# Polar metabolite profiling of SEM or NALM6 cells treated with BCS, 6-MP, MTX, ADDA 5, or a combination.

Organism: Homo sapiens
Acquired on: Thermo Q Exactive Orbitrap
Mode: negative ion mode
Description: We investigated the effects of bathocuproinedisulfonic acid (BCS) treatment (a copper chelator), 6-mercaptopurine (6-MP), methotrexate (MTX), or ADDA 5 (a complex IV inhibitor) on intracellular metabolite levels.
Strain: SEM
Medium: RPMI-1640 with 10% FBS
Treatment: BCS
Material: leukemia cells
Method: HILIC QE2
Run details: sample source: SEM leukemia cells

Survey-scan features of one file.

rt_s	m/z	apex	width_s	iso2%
276	213.987	1.1e6	6	-
276	153.068	1.1e6	6	-
277	138.981	2.6e6	6	-
277	138.943	1.8e6	20	-
277	382.947	1.1e6	3	-
278	138.970	2.8e6	17	-
278	164.019	2.5e6	25	-
278	124.988	2.5e6	36	-
278	410.960	2.3e6	6	-
278	155.977	2.1e6	10	-
278	261.948	1.8e6	7	-
278	126.987	1.5e6	7	-
278	176.018	1.4e6	6	-
278	230.010	1.3e6	5	-
278	153.947	1.3e6	14	-
278	263.972	9.6e5	6	-
280	307.000	2.6e6	13	-
280	306.843	2.2e6	17	-
280	229.999	1.9e6	10	-
280	395.995	1.8e6	4	-
280	202.014	1.6e6	16	-
280	140.991	1.5e6	10	-
280	170.959	1.4e6	7	-
280	219.983	1.4e6	9	-
280	352.980	1.2e6	5	-
280	260.093	1.1e6	11	-
280	275.013	1.0e6	9	-
281	138.993	3.0e6	14	-
281	129.021	2.6e6	10	-
281	198.015	2.1e6	17	-
281	109.042	1.6e6	7	-
281	286.971	1.0e6	13	-
283	108.004	2.7e6	13	-
283	228.009	2.2e6	9	-
283	244.007	1.3e6	10	-
283	262.977	1.1e6	10	-
284	228.997	2.9e6	9	-
284	207.983	2.8e6	42	-
284	310.977	2.3e6	4	-
284	243.985	2.1e6	9	-
284	307.129	1.8e6	4	-
284	395.015	1.6e6	6	-
284	76.748	1.6e6	19	-
284	139.031	1.4e6	23	-
286	82.996	1.9e6	7	-
286	230.995	1.2e6	7	-
289	212.018	3.0e6	30	-
289	215.988	3.0e6	29	-
289	202.988	2.7e6	42	-
289	189.980	2.6e6	27	-
289	241.974	2.1e6	18	-
290	154.996	1.7e6	9	-
291	260.969	3.0e6	3	-
291	176.985	2.7e6	9	-
291	140.052	1.4e6	9	-
291	197.007	1.1e6	7	-
291	260.089	9.4e5	9	-
293	235.978	2.4e6	23	-
293	260.096	1.0e6	12	-
293	173.007	2.7e6	23	-
293	147.016	2.5e6	6	-
293	184.023	2.4e6	36	-
293	168.046	2.4e6	39	-
293	200.984	2.0e6	16	-
293	261.990	1.9e6	39	-
293	78.905	1.5e6	7	-
293	259.875	8.8e5	3	-
294	182.010	2.9e6	10	-
294	229.999	2.4e6	13	-
294	395.007	2.3e6	7	-
294	246.985	2.3e6	20	-
294	229.016	2.2e6	6	-
294	307.128	2.0e6	12	-
294	243.990	2.0e6	16	-
294	289.982	1.5e6	4	-
294	227.011	1.4e6	14	-
294	309.993	1.3e6	6	-
294	80.965	9.7e5	6	-
295	398.956	3.0e6	7	-
295	321.985	2.4e6	13	-
295	394.750	2.3e6	6	-
296	174.100	9.7e5	6	-
297	306.971	2.4e6	16	-
297	259.966	2.0e6	14	-
297	310.986	8.9e5	19	-
297	257.951	1.2e6	7	-
297	205.983	1.2e6	7	-
299	259.970	2.5e6	7	-
299	154.997	2.1e6	10	-
299	230.975	1.1e6	9	-
300	258.027	2.2e6	6	-
300	258.011	1.7e6	8	-
300	257.933	1.6e6	10	-
302	138.981	2.4e6	6	-
302	176.985	2.2e6	10	-
302	258.024	2.2e6	6	-
302	286.971	1.2e6	10	-
302	257.947	1.2e6	4	-
303	321.984	2.9e6	4	-
303	258.999	2.5e6	5	-
303	154.998	2.5e6	10	-
303	335.016	2.4e6	5	-
303	164.019	1.9e6	7	-
303	319.970	1.8e6	7	-
303	230.996	1.6e6	14	-
303	275.013	1.5e6	6	-
303	380.985	1.4e6	3	-
303	244.008	1.1e6	10	-
304	288.975	1.1e6	6	-
304	262.983	2.3e6	5	-
304	176.018	1.9e6	6	-
306	242.005	1.4e6	14	-
306	151.995	1.2e6	10	-
307	475.002	2.0e6	7	-
307	395.166	1.9e6	6	-
307	427.940	1.2e6	4	-
307	258.015	1.1e6	4	-
311	492.932	2.8e6	7	-
311	380.985	7.1e5	4	-
312	235.978	2.8e6	7	-
312	395.180	2.7e6	10	-
312	394.763	2.6e6	8	-
312	258.008	2.2e6	3	-
312	138.993	2.0e6	9	-
312	274.000	1.9e6	10	-
315	152.985	2.0e6	7	-
315	154.996	1.8e6	6	-
315	176.018	1.5e6	4	-
315	305.978	1.4e6	21	-
315	259.966	1.2e6	6	-
315	259.963	1.2e6	4	-
315	197.007	1.2e6	7	-
315	173.027	1.2e6	6	-
315	153.989	1.1e6	4	-
315	246.969	6.9e5	12	-
316	263.972	7.6e5	7	-
316	260.088	5.0e5	5	-
316	364.991	3.0e6	17	-
316	184.962	3.0e6	7	-
316	229.999	1.6e6	6	-
316	78.906	1.4e6	6	-
316	141.986	1.2e6	9	-
318	277.996	2.0e6	10	-
320	228.997	2.8e6	4	-
320	410.959	2.2e6	10	-
320	309.993	1.5e6	9	-
320	205.983	1.4e6	7	-
320	140.993	1.0e6	4	-
322	234.985	2.7e6	10	-
322	139.024	2.9e6	13	-
322	154.004	2.3e6	4	-
322	154.997	2.3e6	10	-
322	168.046	2.2e6	19	-
322	88.107	1.9e6	7	-
322	138.969	1.7e6	16	-
322	88.105	1.3e6	6	-
322	153.947	1.0e6	4	-
323	184.023	2.8e6	12	-
323	152.986	2.4e6	7	-
323	198.015	2.0e6	7	-
323	76.748	1.7e6	7	-
323	151.995	1.6e6	12	-
325	261.974	3.0e6	7	-
325	258.011	2.7e6	9	-
325	121.000	2.5e6	13	-
325	235.978	2.3e6	5	-
325	307.126	2.1e6	8	-
325	241.974	1.7e6	6	-
325	263.972	1.2e6	6	-
325	259.871	1.1e6	8	-
325	139.030	1.0e6	7	-
325	335.016	9.5e5	3	-
326	147.016	1.7e6	7	-
326	167.989	9.5e5	9	-
327	475.002	1.6e6	6	-
328	153.990	2.0e6	12	-
329	138.944	1.3e6	7	-
329	227.011	1.2e6	4	-
331	164.990	2.9e6	6	-
331	206.991	2.5e6	6	-
331	243.985	2.5e6	3	-
331	164.019	2.3e6	20	-
331	395.180	2.2e6	7	-
331	202.988	2.2e6	12	-
331	262.982	2.1e6	14	-
331	82.996	2.0e6	9	-
331	141.986	1.3e6	7	-
331	309.993	1.2e6	3	-
331	246.969	6.8e5	6	-
333	364.991	1.9e6	2	-
333	232.993	2.2e6	10	-
333	258.008	2.0e6	12	-
333	247.977	1.6e6	5	-
333	277.995	1.6e6	10	-
333	228.997	1.3e6	9	-
333	229.999	1.3e6	4	-
333	352.981	1.1e6	13	-
338	395.168	3.0e6	5	-
338	398.956	2.8e6	6	-
338	395.007	2.6e6	4	-
338	274.000	2.1e6	5	-
338	234.985	1.5e6	11	-
338	275.013	1.0e6	9	-
338	233.977	1.1e6	5	-
339	321.985	1.4e6	6	-
340	262.988	3.0e6	7	-
341	139.024	8.7e5	7	-
346	398.956	2.7e6	4	-
346	310.977	9.4e5	6	-
346	260.090	6.8e5	4	-
347	278.984	3.0e6	3	-
347	256.974	2.6e6	8	-
347	395.167	2.3e6	6	-
347	225.997	2.1e6	8	-
347	229.016	1.8e6	9	-
347	235.978	1.6e6	9	-
347	241.974	1.3e6	6	-
347	262.982	1.2e6	10	-
347	259.963	9.8e5	4	-
347	260.094	9.4e5	6	-
348	289.982	6.1e5	6	-
348	272.002	1.9e6	3	-
348	286.971	5.6e5	10	-
349	226.009	2.8e6	9	-
349	277.975	2.6e6	8	-
349	398.967	2.5e6	3	-
349	301.011	2.5e6	9	-
349	307.000	2.5e6	6	-
349	306.843	1.0e6	3	-
349	642.948	9.3e5	12	-
349	305.978	8.8e5	10	-
349	333.042	6.9e5	6	-
349	262.977	6.2e5	5	-
349	260.968	2.7e6	3	-
349	182.010	2.6e6	17	-
349	274.000	2.4e6	11	-
349	164.990	1.9e6	7	-
349	198.015	1.8e6	6	-
349	228.997	1.7e6	5	-
349	246.985	1.5e6	3	-
349	234.985	1.5e6	9	-
349	243.990	1.5e6	9	-
349	257.955	1.4e6	6	-
349	395.007	1.4e6	6	-
349	247.977	1.4e6	6	-
349	258.028	1.3e6	6	-
349	242.005	9.1e5	6	-
351	625.951	2.8e6	13	-
351	410.960	1.4e6	11	-
351	475.002	8.4e5	6	-
351	200.975	6.0e5	12	-
351	643.943	5.7e5	9	-
351	291.974	4.7e5	10	-
353	413.084	2.2e6	10	-
353	258.091	2.1e6	3	-
354	80.965	2.8e6	12	-
355	196.980	2.6e6	7	-
355	89.024	2.5e6	10	-
355	351.979	2.4e6	3	-
355	272.002	1.9e6	4	-
355	174.985	1.1e6	12	-
355	94.981	1.1e6	9	-
355	107.037	6.4e5	6	-
355	229.977	5.7e5	3	-
355	185.987	4.8e5	6	-
355	82.030	4.2e5	4	-
355	124.053	3.3e5	9	-
356	258.978	2.9e6	4	-
356	335.017	2.8e6	12	-
356	245.982	2.4e6	3	-
356	274.979	1.6e6	6	-
356	257.963	1.1e6	6	-
356	626.954	8.0e5	7	-
356	257.959	7.7e5	6	-
356	321.000	5.8e5	7	-
356	258.008	5.6e5	6	-
356	246.006	5.0e5	7	-
356	365.975	4.6e5	4	-
356	427.940	3.2e5	6	-
356	353.008	2.8e5	6	-
356	593.960	2.8e5	6	-
356	322.980	2.2e5	6	-
356	241.974	1.9e5	7	-
356	291.008	1.8e5	13	-
356	293.051	1.7e5	6	-
357	213.982	2.2e6	15	-
357	109.042	1.7e6	12	-
357	91.030	1.2e6	6	-
357	123.058	4.4e5	9	-
357	107.045	3.9e5	6	-
357	81.046	3.7e5	9	-
358	259.965	9.4e5	5	-
358	230.009	5.5e5	6	-
358	258.003	4.5e5	18	-
358	168.013	3.4e5	7	-
358	228.997	2.4e5	6	-
358	257.951	2.4e5	6	-
358	260.092	2.1e5	6	-
359	594.978	2.4e6	3	-
359	379.978	2.4e6	10	-
359	380.986	2.4e6	4	-
359	367.007	2.3e6	13	10
359	395.174	2.3e6	3	-
359	321.985	2.1e6	3	-
359	426.937	2.0e6	6	-
359	277.995	1.9e6	3	-
359	395.939	1.3e6	9	-
359	436.045	1.0e6	8	-
359	378.970	8.7e5	10	-
359	593.981	6.5e5	6	-
359	246.023	6.4e5	3	-
359	310.977	5.4e5	3	-
359	294.993	4.6e5	4	-
359	286.920	3.4e5	3	-
359	245.030	3.4e5	6	-
359	316.040	2.8e5	7	-
359	288.974	2.7e5	4	-
359	289.982	2.3e5	7	-
361	272.002	2.1e6	6	-
361	111.010	9.0e5	4	-
361	183.000	8.9e5	12	-
361	233.031	5.7e5	6	-
361	94.996	5.7e5	6	-
361	135.031	4.5e5	12	-
361	101.025	3.9e5	6	-
361	152.036	3.5e5	12	-
361	110.026	2.6e5	6	-
361	88.004	2.2e5	6	-
362	308.990	1.7e6	3	-
362	394.758	1.6e6	4	-
362	229.977	4.9e5	6	-
362	352.016	2.6e5	9	-
362	261.948	2.4e5	10	-
362	257.955	2.2e5	4	-
364	475.002	2.2e5	6	-
364	261.989	1.9e5	4	-
364	319.970	1.8e5	6	-
367	335.017	3.1e6	4	-
367	245.015	3.0e6	4	-
367	257.996	2.7e6	9	-
367	641.945	2.6e6	3	-
367	231.990	2.6e6	4	-
367	233.982	2.4e6	4	-
367	625.951	2.3e6	3	-
367	227.005	2.2e6	5	-
367	257.992	2.0e6	12	-
367	367.006	1.9e6	4	-
367	245.981	1.8e6	4	-
367	586.993	1.6e6	3	-
367	426.937	1.6e6	4	-
367	492.932	1.5e6	3	-
367	394.757	1.4e6	5	-
367	198.015	1.2e6	19	-
367	230.982	1.1e6	5	-
367	398.955	9.5e5	4	-
367	228.979	9.1e5	4	-
367	154.982	8.8e5	7	-
367	395.167	8.4e5	5	-
367	255.233	7.5e5	4	-
367	416.947	7.4e5	3	-
367	378.970	7.3e5	3	-
367	594.979	6.4e5	3	-
367	258.088	5.4e5	5	-
367	243.990	5.0e5	3	-
367	426.954	4.0e5	4	-
367	244.007	3.7e5	3	-
367	291.974	3.5e5	3	-
367	233.972	3.2e5	2	-
367	230.996	2.7e5	7	-
367	134.037	2.7e5	6	-
367	200.998	2.7e5	10	-
367	292.965	2.5e5	4	-
367	121.053	2.4e5	6	-
367	428.933	2.3e5	4	-
368	277.943	2.6e6	4	10
368	379.978	1.6e6	3	-
368	351.011	1.5e6	4	-
368	409.043	1.0e6	3	-
368	245.039	8.2e5	11	-
368	390.037	6.8e5	3	-
368	261.966	5.4e5	3	-
368	366.987	4.3e5	4	-
368	321.985	3.6e5	4	-
368	381.989	3.5e5	7	-
368	413.084	3.3e5	5	-
368	154.986	1.1e6	10	-
368	229.977	6.8e5	3	-
368	184.962	5.1e5	6	-
368	122.026	4.3e5	10	-
371	233.031	2.8e6	4	-
371	272.002	2.5e6	6	-
371	167.006	1.9e6	10	-
371	145.015	1.7e6	9	-
371	136.042	7.6e5	10	-
371	135.031	7.6e5	7	-
371	226.997	6.5e5	4	-
371	165.998	6.0e5	7	-
371	128.037	5.7e5	6	-
371	212.076	5.1e5	15	-
371	289.029	2.1e5	7	-
